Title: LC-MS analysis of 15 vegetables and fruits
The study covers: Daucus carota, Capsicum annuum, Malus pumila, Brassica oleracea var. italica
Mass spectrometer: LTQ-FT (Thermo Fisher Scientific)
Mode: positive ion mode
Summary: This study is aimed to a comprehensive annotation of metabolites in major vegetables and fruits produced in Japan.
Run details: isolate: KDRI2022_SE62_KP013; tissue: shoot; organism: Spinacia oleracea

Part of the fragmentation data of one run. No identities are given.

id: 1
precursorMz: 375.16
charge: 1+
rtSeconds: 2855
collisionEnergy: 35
peakList:
  166.01: 27
  343.02: 1000
  357.08: 99

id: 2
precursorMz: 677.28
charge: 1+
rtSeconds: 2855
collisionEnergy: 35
peakList:
  490.30: 38
  492.18: 27
  520.22: 380
  522.21: 1000
  538.19: 62
  641.24: 36
  645.23: 164
  659.07: 96

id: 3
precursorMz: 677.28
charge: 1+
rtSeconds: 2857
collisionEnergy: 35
peakList:
  490.26: 38
  492.35: 24
  506.27: 24
  520.27: 368
  522.21: 1000
  538.24: 60
  641.29: 32
  645.23: 177
  659.15: 75

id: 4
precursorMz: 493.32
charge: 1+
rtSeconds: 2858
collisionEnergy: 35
peakList:
  303.09: 30
  439.27: 473
  457.33: 833
  475.22: 1000

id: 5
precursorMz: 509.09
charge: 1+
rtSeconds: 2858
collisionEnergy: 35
peakList:
  333.05: 1000
  347.07: 21

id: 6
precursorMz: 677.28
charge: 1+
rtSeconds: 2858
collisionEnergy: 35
peakList:
  520.27: 271
  521.25: 400
  522.23: 594
  523.22: 1000
  539.13: 52
  642.32: 41
  645.32: 54
  646.27: 161
  659.21: 55
  660.20: 118

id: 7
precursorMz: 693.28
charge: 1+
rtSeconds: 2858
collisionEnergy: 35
peakList:
  287.13: 39
  427.35: 44
  445.35: 141
  536.19: 27
  625.17: 42
  643.12: 228
  657.24: 365
  660.68: 51
  661.29: 177
  675.14: 1000

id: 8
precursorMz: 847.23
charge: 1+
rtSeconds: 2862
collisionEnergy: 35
peakList:
  332.01: 160
  339.13: 316
  347.10: 1000
  475.50: 117
  621.13: 68
  671.48: 69
  674.99: 70
  685.26: 100
  700.34: 168
  829.71: 111

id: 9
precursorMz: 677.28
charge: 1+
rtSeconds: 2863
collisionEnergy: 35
peakList:
  490.22: 42
  492.26: 36
  506.23: 21
  520.25: 383
  522.20: 1000
  538.23: 64
  641.29: 31
  645.14: 173
  659.12: 85

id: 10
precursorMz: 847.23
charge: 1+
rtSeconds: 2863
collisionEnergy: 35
peakList:
  332.06: 155
  339.14: 304
  347.02: 1000
  348.12: 191
  388.93: 81
  389.95: 55
  509.22: 51
  815.33: 41
  816.36: 69
  830.04: 64

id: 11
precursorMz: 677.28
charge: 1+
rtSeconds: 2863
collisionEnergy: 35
peakList:
  492.28: 34
  520.28: 414
  521.26: 271
  522.24: 1000
  523.25: 691
  641.24: 36
  645.19: 86
  646.16: 102
  659.17: 93
  660.17: 75

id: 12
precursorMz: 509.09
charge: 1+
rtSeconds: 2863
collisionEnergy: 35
peakList:
  333.07: 1000

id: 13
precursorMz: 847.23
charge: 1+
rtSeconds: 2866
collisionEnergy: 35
peakList:
  331.90: 156
  339.09: 295
  346.97: 1000
  389.11: 171
  509.09: 237
  518.23: 190
  671.47: 85
  685.23: 179
  815.39: 175
  829.14: 283

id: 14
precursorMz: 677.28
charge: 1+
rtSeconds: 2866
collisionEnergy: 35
peakList:
  492.28: 35
  520.29: 402
  521.24: 284
  522.24: 1000
  523.23: 650
  538.16: 43
  645.16: 94
  646.16: 95
  659.14: 94
  660.26: 78

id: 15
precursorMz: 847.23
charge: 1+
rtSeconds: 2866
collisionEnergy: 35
peakList:
  331.95: 171
  339.07: 233
  347.07: 1000
  348.15: 238
  389.17: 119
  491.35: 87
  509.11: 87
  685.27: 132
  815.30: 115
  829.71: 128

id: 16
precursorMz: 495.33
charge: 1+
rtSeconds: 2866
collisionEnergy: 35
peakList:
  303.25: 101
  333.15: 85
  370.33: 22
  371.21: 224
  441.21: 65
  451.36: 29
  459.25: 1000
  477.25: 321
  478.32: 22

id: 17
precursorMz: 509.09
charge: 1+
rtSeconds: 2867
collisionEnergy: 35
peakList:
  333.05: 1000
  347.05: 54

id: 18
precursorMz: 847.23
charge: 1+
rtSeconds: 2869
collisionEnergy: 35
peakList:
  332.21: 235
  339.11: 460
  347.03: 1000
  394.23: 260
  680.22: 234
  684.81: 192
  685.44: 237
  762.66: 218
  828.38: 233
  829.42: 210

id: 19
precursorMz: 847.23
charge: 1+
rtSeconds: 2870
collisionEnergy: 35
peakList:
  394.21: 262
  518.21: 707
  666.75: 260
  671.26: 351
  672.26: 329
  679.98: 259
  685.16: 1000
  686.26: 434
  725.09: 237
  813.17: 235

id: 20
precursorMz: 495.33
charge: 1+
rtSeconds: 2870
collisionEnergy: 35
peakList:
  303.10: 101
  333.13: 90
  371.31: 172
  441.20: 47
  451.24: 24
  459.21: 1000
  477.18: 307

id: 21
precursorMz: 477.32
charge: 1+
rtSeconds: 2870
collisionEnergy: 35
peakList:
  299.25: 55
  301.16: 497
  303.21: 102
  315.11: 46
  329.34: 34
  353.27: 27
  423.32: 126
  441.20: 1000
  459.32: 405

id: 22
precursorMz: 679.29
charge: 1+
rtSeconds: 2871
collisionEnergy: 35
peakList:
  492.19: 39
  520.31: 99
  521.25: 222
  522.23: 660
  523.24: 539
  524.21: 1000
  643.27: 74
  646.17: 51
  647.17: 214
  661.12: 180

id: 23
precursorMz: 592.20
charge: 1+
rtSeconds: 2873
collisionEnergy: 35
peakList:
  176.94: 207
  344.11: 1000
  416.13: 23

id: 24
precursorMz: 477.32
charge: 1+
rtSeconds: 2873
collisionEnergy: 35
peakList:
  299.14: 54
  301.15: 525
  303.13: 114
  315.15: 133
  329.30: 41
  353.26: 23
  357.23: 29
  423.25: 171
  441.19: 1000
  459.26: 476

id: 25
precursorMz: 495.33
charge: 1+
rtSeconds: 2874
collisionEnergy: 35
peakList:
  303.19: 121
  333.16: 571
  334.13: 108
  371.14: 252
  394.97: 162
  441.32: 93
  451.33: 385
  459.28: 1000
  477.36: 551
  478.39: 98

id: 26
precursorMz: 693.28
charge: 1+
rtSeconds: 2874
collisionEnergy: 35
peakList:
  427.26: 38
  445.36: 126
  536.19: 110
  642.57: 49
  643.32: 124
  657.17: 263
  660.24: 37
  661.20: 226
  674.49: 119
  675.16: 1000

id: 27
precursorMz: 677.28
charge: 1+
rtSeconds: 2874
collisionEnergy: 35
peakList:
  490.24: 48
  494.26: 47
  520.22: 57
  521.25: 186
  522.19: 661
  523.23: 452
  524.23: 1000
  643.17: 90
  647.16: 378
  661.17: 228

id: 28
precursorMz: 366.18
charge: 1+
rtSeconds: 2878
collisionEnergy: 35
peakList:
  104.86: 35
  126.95: 38
  209.13: 113
  230.94: 156
  248.00: 43
  248.96: 157
  269.15: 313
  295.06: 583
  312.97: 1000
  330.89: 686

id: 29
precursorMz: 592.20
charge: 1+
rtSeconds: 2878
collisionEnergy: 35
peakList:
  177.01: 209
  344.11: 1000
  416.17: 26

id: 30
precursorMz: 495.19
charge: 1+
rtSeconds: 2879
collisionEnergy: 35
peakList:
  333.12: 660
  395.18: 1000
  441.48: 73
  451.19: 269
  459.37: 322
  466.94: 66
  475.99: 105
  476.61: 108
  477.22: 444
  481.22: 70
